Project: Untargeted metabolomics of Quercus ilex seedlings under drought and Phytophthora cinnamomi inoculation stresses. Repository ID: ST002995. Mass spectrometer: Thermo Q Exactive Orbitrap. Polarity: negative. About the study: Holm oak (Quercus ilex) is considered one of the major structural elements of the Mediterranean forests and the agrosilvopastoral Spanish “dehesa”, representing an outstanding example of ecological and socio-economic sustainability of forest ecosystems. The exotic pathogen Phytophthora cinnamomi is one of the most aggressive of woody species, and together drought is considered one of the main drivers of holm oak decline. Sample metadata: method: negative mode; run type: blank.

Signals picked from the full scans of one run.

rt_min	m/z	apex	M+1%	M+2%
12.96	876.760	3.9e5	-	-
12.96	112.946	3.4e5	-	-
12.96	576.835	3.2e5	-	-
12.96	287.038	1.7e5	-	-
12.96	724.770	1.6e5	-	-
12.97	352.903	1.2e6	-	-
12.97	129.976	1.0e6	-	-
12.97	834.811	2.0e5	-	-
12.97	537.841	1.6e5	-	-
12.97	113.024	4.9e5	-	-
12.97	278.937	2.5e5	-	-
12.97	338.887	2.3e5	-	-
12.97	448.860	1.6e5	-	-
12.97	431.192	1.5e5	-	-
12.98	112.982	2.6e6	-	-
12.98	565.869	1.7e5	-	-
12.98	450.898	1.6e5	-	-
12.99	542.839	6.4e5	-	-
12.99	662.800	4.9e5	-	-
12.99	113.557	8.4e5	-	-
12.99	248.947	2.1e5	-	-
12.99	148.950	1.7e5	-	-
13.00	210.950	3.8e5	-	-
13.01	916.800	2.2e5	-	-
13.01	584.884	1.7e5	-	-
13.01	675.807	1.8e5	-	-
13.02	284.916	1.9e6	-	-
13.02	526.825	6.8e5	-	-
13.02	594.813	5.8e5	-	-
13.02	452.872	2.6e6	-	-
13.02	808.773	4.4e5	-	-
13.02	84.991	3.7e5	-	-
13.02	112.421	1.9e5	-	-
13.02	729.820	1.8e5	-	-
13.02	641.813	1.6e5	-	-
13.03	436.856	2.3e5	-	-
13.03	944.748	3.3e5	-	-
13.03	607.820	2.1e5	-	-
13.03	287.038	1.6e5	-	-
13.04	113.557	7.5e5	-	-
13.04	112.946	3.0e5	-	-
13.04	368.889	2.9e5	-	-
13.04	656.783	2.8e5	-	-
13.04	573.826	2.0e5	-	-
13.04	539.832	2.9e5	-	-
13.05	644.851	1.3e6	15	-
13.05	112.418	8.3e5	-	-
13.05	453.875	2.2e5	-	-
13.05	163.061	2.1e5	-	-
13.05	112.959	1.9e5	-	-
13.05	147.030	1.7e5	-	-
13.05	814.739	1.5e5	-	-
13.05	321.210	9.9e5	19	-
13.05	712.838	9.0e5	17	-
13.05	244.948	2.9e5	-	-
13.05	317.900	2.3e5	-	-
13.05	505.838	2.2e5	-	-
13.05	113.012	1.8e5	-	-
13.06	424.911	4.7e5	-	-
13.06	174.948	3.5e5	-	-
13.06	148.919	3.4e5	-	-
13.06	430.877	2.2e5	-	-
13.06	728.812	2.0e5	-	-
13.06	380.923	2.5e5	-	-
13.07	672.798	6.0e5	-	-
13.07	650.818	4.4e5	-	-
13.07	382.911	2.5e5	-	-
13.07	504.844	1.8e5	-	-
13.07	390.850	8.4e5	-	-
13.07	582.830	7.7e5	-	-
13.07	740.786	5.7e5	-	-
13.07	356.924	3.7e5	-	-
13.07	242.948	2.5e5	-	-
13.07	325.166	2.5e5	-	-
13.07	205.034	2.1e5	-	-
13.07	938.731	1.7e5	-	-
13.08	458.837	6.9e5	-	-
13.08	288.936	6.7e5	-	-
13.08	734.769	3.3e5	-	-
13.08	724.769	2.1e5	-	-
13.08	249.913	2.0e5	-	-
13.08	436.877	2.0e5	-	-
13.08	145.942	1.7e5	-	-
13.08	146.997	7.9e5	-	-
13.08	130.966	4.9e5	-	-
13.08	332.922	4.8e5	-	-
13.08	774.809	4.1e5	-	-
13.08	660.825	3.3e5	-	-
13.08	598.854	3.1e5	-	-
13.08	802.756	2.8e5	-	-
13.08	870.743	2.8e5	-	-
13.08	133.018	2.8e5	-	-
13.08	314.924	2.7e5	-	-
13.08	842.796	2.7e5	-	-
13.08	746.753	1.7e5	-	-
13.09	576.863	2.1e6	-	-
13.09	176.960	6.8e5	-	-
13.09	604.810	5.0e5	-	-
13.09	530.866	4.6e5	-	-
13.09	536.824	3.3e5	-	-
13.09	678.768	1.5e5	-	-
13.09	508.876	2.8e6	-	-
13.09	112.419	7.3e5	-	-
13.09	586.820	1.9e5	-	-
13.09	768.792	1.8e5	-	-
13.09	458.862	1.7e5	-	-
13.10	112.982	2.5e6	-	-
13.10	178.949	1.2e6	-	-
13.10	332.174	5.8e5	-	-
13.10	666.781	3.6e5	-	-
13.10	362.890	1.9e5	-	-
13.10	796.740	1.6e5	-	-
13.10	312.885	1.6e5	-	-
13.11	570.846	8.8e5	-	-
13.11	638.834	7.5e5	-	-
13.11	462.879	6.1e5	-	-
13.11	520.808	4.9e5	-	-
13.11	524.849	4.2e5	-	-
13.11	176.952	4.0e5	-	-
13.11	146.961	2.4e5	-	-
13.11	257.919	2.4e5	-	-
13.11	374.855	1.7e5	-	-
13.11	740.736	1.5e5	-	-
13.11	452.820	5.5e5	-	-
13.11	706.821	5.0e5	-	-
13.11	194.924	4.3e5	-	-
13.11	577.867	2.9e5	-	-
13.11	512.868	1.7e5	-	-
13.12	446.855	1.6e6	-	-
13.12	514.842	1.2e6	-	-
13.12	326.904	8.3e5	-	-
13.12	502.859	7.7e5	-	-
13.12	112.420	5.7e5	-	-
13.12	270.899	3.2e5	-	-
13.12	509.879	3.2e5	-	-
13.12	332.675	3.0e5	-	-
13.12	176.909	2.7e5	-	-
13.12	598.794	2.4e5	-	-
13.12	444.881	2.0e5	-	-
13.12	660.766	1.7e5	-	-
13.12	394.891	1.0e6	-	-
13.12	362.902	8.3e5	-	-
13.12	113.556	8.2e5	-	-
13.12	576.813	4.1e5	-	-
13.12	246.936	4.0e5	-	-
13.12	231.931	3.8e5	-	-
13.12	305.917	3.6e5	-	-
13.12	424.873	2.8e5	-	-
13.12	385.887	2.3e5	-	-
13.12	650.765	1.7e5	-	-
13.13	175.959	1.8e6	-	-
13.13	378.867	1.6e6	-	-
13.13	112.419	8.2e5	-	-
13.13	466.852	4.3e5	-	-
13.13	189.931	3.3e5	-	-
13.13	654.807	2.0e5	-	-
13.13	173.909	1.7e5	-	-
13.13	322.863	5.9e5	-	-
13.13	508.825	4.3e5	-	-
13.13	226.065	1.9e5	-	-
13.14	112.982	2.4e6	-	-
13.14	404.882	1.2e6	-	-
13.14	588.796	4.2e5	-	-
13.14	688.772	1.6e5	-	-
13.14	690.749	1.6e5	-	-
13.14	456.862	4.6e5	-	-
13.14	388.874	3.9e5	-	-
13.14	468.849	3.8e5	-	-
13.14	170.910	1.6e5	-	-
13.15	434.872	5.8e5	-	-
13.15	128.959	5.3e5	-	-
13.15	400.859	4.4e5	-	-
13.15	207.968	3.6e5	-	-
13.15	592.837	3.3e5	-	-
13.15	392.856	2.9e5	-	-
13.15	102.949	1.6e5	-	-
13.15	472.869	3.3e5	-	-
13.15	644.800	2.6e5	-	-
13.15	196.947	2.0e5	-	-
13.16	132.868	1.0e6	-	-
13.16	134.865	5.5e5	-	-
13.16	102.934	3.7e5	-	-
13.16	405.883	3.3e5	-	-
13.16	269.908	2.4e5	-	-
13.16	376.894	1.8e5	-	-
13.16	602.828	1.8e5	-	-
13.16	534.839	2.6e5	-	-
13.16	462.829	2.5e5	-	-
13.16	476.838	2.3e5	-	-
13.17	406.880	8.6e5	-	-
13.17	146.923	8.1e5	-	-
13.17	136.863	3.1e5	-	-
13.17	538.808	2.6e5	-	-
13.17	211.918	2.1e5	-	-
13.17	596.810	1.9e5	-	-
13.17	493.188	1.9e5	-	-
13.17	402.885	2.5e6	8	-
13.17	336.895	9.6e5	23	68
13.17	320.886	3.4e5	-	-
13.17	474.868	2.6e5	-	-
13.17	212.882	2.6e5	-	-
13.17	418.859	2.0e5	-	-
13.17	233.155	1.8e5	-	-
13.17	542.801	1.5e5	-	-
13.18	334.897	1.7e6	-	-
13.18	190.891	1.3e6	-	-
13.18	146.938	6.7e5	-	-
13.18	398.866	5.1e5	-	-
13.18	308.907	2.6e5	-	-
13.18	582.778	2.6e5	-	-
13.18	530.817	2.5e5	-	-
13.18	207.976	2.5e5	-	-
13.18	536.837	2.4e5	-	-
13.18	474.815	2.3e5	-	-
13.18	115.957	2.2e5	-	-
13.18	316.905	1.8e5	-	-
13.18	110.985	1.8e5	-	-
13.18	328.880	1.5e6	-	-
13.18	190.928	1.4e6	-	-
13.18	146.901	9.8e5	-	-
13.18	470.872	5.8e5	-	-
13.18	330.836	5.4e5	-	-
13.18	258.916	5.0e5	-	-
13.18	342.860	4.9e5	-	-
13.18	210.884	4.8e5	-	-
13.18	470.821	4.5e5	-	-
13.18	332.834	4.3e5	-	-
13.18	408.850	3.8e5	-	-
13.18	201.920	3.2e5	-	-
13.18	328.839	3.0e5	-	-
13.18	338.867	2.9e5	-	-
13.18	472.818	2.8e5	-	-
13.18	320.807	2.7e5	-	-
13.18	150.897	1.8e5	-	-
13.18	180.900	1.6e5	-	-
13.18	426.857	1.6e5	-	-
13.19	156.930	1.7e6	-	-
13.19	270.906	7.4e5	-	-
13.19	112.417	5.4e5	-	-
13.19	114.938	5.2e5	-	-
13.19	490.819	1.8e5	-	-
13.19	344.815	1.7e5	-	-
13.19	377.129	1.6e5	-	-
13.20	180.931	3.9e5	-	-
13.20	332.869	3.5e5	-	-
13.20	159.947	3.3e5	-	-
13.20	390.874	2.2e5	-	-
13.20	606.796	1.6e5	-	-
13.20	173.926	1.1e6	-	-
13.20	148.900	3.5e5	-	-
13.20	100.914	3.1e5	-	-
13.21	266.910	2.0e6	-	-
13.21	202.918	1.5e6	-	-
13.21	110.943	1.2e6	-	-
13.21	129.936	7.6e5	-	-
13.21	330.878	7.4e5	20	59
13.21	264.882	4.8e5	-	-
13.21	102.911	3.0e5	-	-
13.21	157.931	3.0e5	-	-
13.21	334.831	2.7e5	-	-
13.21	322.804	2.6e5	-	-
13.21	188.894	1.3e6	-	-
13.21	268.907	1.2e6	-	-
13.21	158.928	1.2e6	-	-
13.21	164.998	4.4e5	-	-
13.21	344.859	3.5e5	-	-
13.22	200.919	2.2e6	-	-
13.22	179.014	1.1e6	-	-
13.22	144.904	1.0e6	-	-
13.22	340.863	9.3e5	-	-
13.22	527.446	9.2e5	48	-
13.22	464.854	7.9e5	-	-
13.22	394.853	2.0e5	-	-
13.22	136.872	1.5e6	12	-
13.22	396.867	1.0e6	-	-
13.22	600.779	2.4e5	-	-
13.22	256.991	2.2e5	-	-
13.22	394.840	2.0e5	-	-
13.23	180.862	1.1e6	-	-
13.23	260.981	3.9e5	-	-
13.23	260.877	3.7e5	-	-
13.23	140.868	3.5e5	-	-
13.23	410.848	2.5e5	-	-
13.23	488.825	2.2e5	-	-
13.23	199.926	2.0e5	-	-
13.23	110.984	1.9e5	-	-
13.23	256.955	1.6e5	-	-
13.23	414.874	1.5e5	-	-
13.23	270.971	5.5e5	-	-
13.23	190.978	3.0e5	-	-
13.23	476.788	2.3e5	-	-
13.23	312.903	2.0e5	-	-
13.23	412.846	1.8e5	-	-
13.23	540.803	1.6e5	-	-
13.23	119.908	1.5e5	-	-
13.24	204.030	1.5e6	-	-
13.24	134.875	1.3e6	-	-
13.24	178.865	8.4e5	-	-
13.24	320.878	4.6e5	-	-
13.24	182.859	3.8e5	-	-
13.24	138.871	3.8e5	-	-
13.24	406.828	2.5e5	-	-
13.24	324.802	1.6e5	-	-
13.24	154.933	2.9e6	-	-
13.24	256.881	8.2e5	-	-
13.24	318.881	7.1e5	-	-
13.24	280.926	3.1e5	-	-
13.24	356.885	3.0e5	-	-
13.25	264.934	1.1e6	-	-
13.25	368.868	7.6e5	-	-
13.25	258.878	6.9e5	-	-
13.25	138.869	5.2e5	-	-
13.25	96.966	3.9e5	-	-
13.25	380.852	3.2e5	-	-
13.25	336.843	2.7e5	-	-
13.25	184.858	2.5e5	-	-
13.25	230.920	2.0e5	-	-
13.25	194.886	1.8e5	-	-
13.25	100.926	1.8e5	-	-
13.25	182.968	1.5e5	-	-
13.25	294.915	2.3e6	-	-
13.25	250.894	1.2e6	-	-
13.25	272.876	1.0e6	-	-
13.25	180.922	7.8e5	-	-
13.25	250.964	6.5e5	-	-
13.25	276.872	4.1e5	-	-
13.25	420.840	4.0e5	-	-
13.25	324.847	3.9e5	-	-
13.25	392.835	2.3e5	84	-
13.25	163.897	1.6e5	-	-
13.26	101.934	2.2e6	-	-
13.26	204.888	1.9e6	-	-
13.26	310.880	1.5e6	-	-
13.26	240.943	1.3e6	-	-
13.26	300.881	1.1e6	-	-
13.26	206.885	1.0e6	17	78
13.26	402.833	7.0e5	-	-
13.26	160.899	5.7e5	-	-
13.26	274.873	5.4e5	-	-
13.26	334.846	5.0e5	-	-
13.26	306.861	3.3e5	-	-
13.26	162.896	3.2e5	-	-
13.26	322.877	2.9e5	-	-
13.26	293.179	2.1e5	-	-
13.26	353.215	2.1e5	-	-
13.26	482.807	1.9e5	-	-
13.26	460.830	1.8e5	-	-
13.26	572.779	1.6e5	-	-
13.26	300.919	1.6e5	-	-
13.26	266.919	1.9e6	13	-
13.26	115.996	1.0e6	-	-
13.26	339.199	7.3e5	22	-
13.26	103.977	6.4e5	-	-
13.26	362.851	5.2e5	-	-
13.26	384.833	4.6e5	-	-
13.26	404.830	4.0e5	-	-
13.26	282.892	2.4e5	-	-
13.26	532.792	2.3e5	-	-
13.26	111.998	2.1e5	-	-
13.26	514.790	1.9e5	-	-
13.27	154.974	3.3e6	-	-
13.27	208.917	2.8e6	-	-
13.27	311.168	1.6e6	21	-
13.27	297.153	8.6e5	-	-
13.27	302.865	6.9e5	-	-
13.27	204.970	6.2e5	-	-
13.27	152.978	5.6e5	-	-
13.27	386.818	2.1e5	-	-
13.27	326.844	1.5e5	-	-
13.27	254.890	4.8e5	-	-
13.27	304.862	4.5e5	-	-
13.27	322.886	3.4e5	-	-
13.27	333.938	1.8e5	-	-
13.27	322.847	1.8e5	-	-
13.27	228.932	1.7e5	-	-
13.28	384.935	3.1e6	9	-
13.28	248.080	3.0e6	30	-
13.28	278.899	2.8e6	-	-
13.28	520.910	1.0e6	-	-
13.28	252.891	6.2e5	-	-
13.28	265.148	6.0e5	-	-
13.28	280.898	4.6e5	-	-
13.28	154.905	4.6e5	-	-
13.28	215.921	4.6e5	-	-
13.28	118.926	4.2e5	-	-
13.28	280.847	3.6e5	-	-
13.28	320.848	3.2e5	-	-
13.28	282.870	2.9e5	-	-
13.28	232.986	2.1e5	-	-
13.28	242.862	1.9e5	-	-
13.28	392.805	1.7e5	-	-
13.28	382.849	1.7e5	-	-
13.28	346.886	1.4e6	-	-
13.28	260.888	9.0e5	-	-
13.28	241.072	7.8e5	30	-
13.28	241.914	7.6e5	-	-
13.28	260.902	3.1e5	-	-
13.28	386.839	1.8e5	-	-
13.29	324.868	1.3e6	-	-
13.29	238.880	7.0e5	-	-
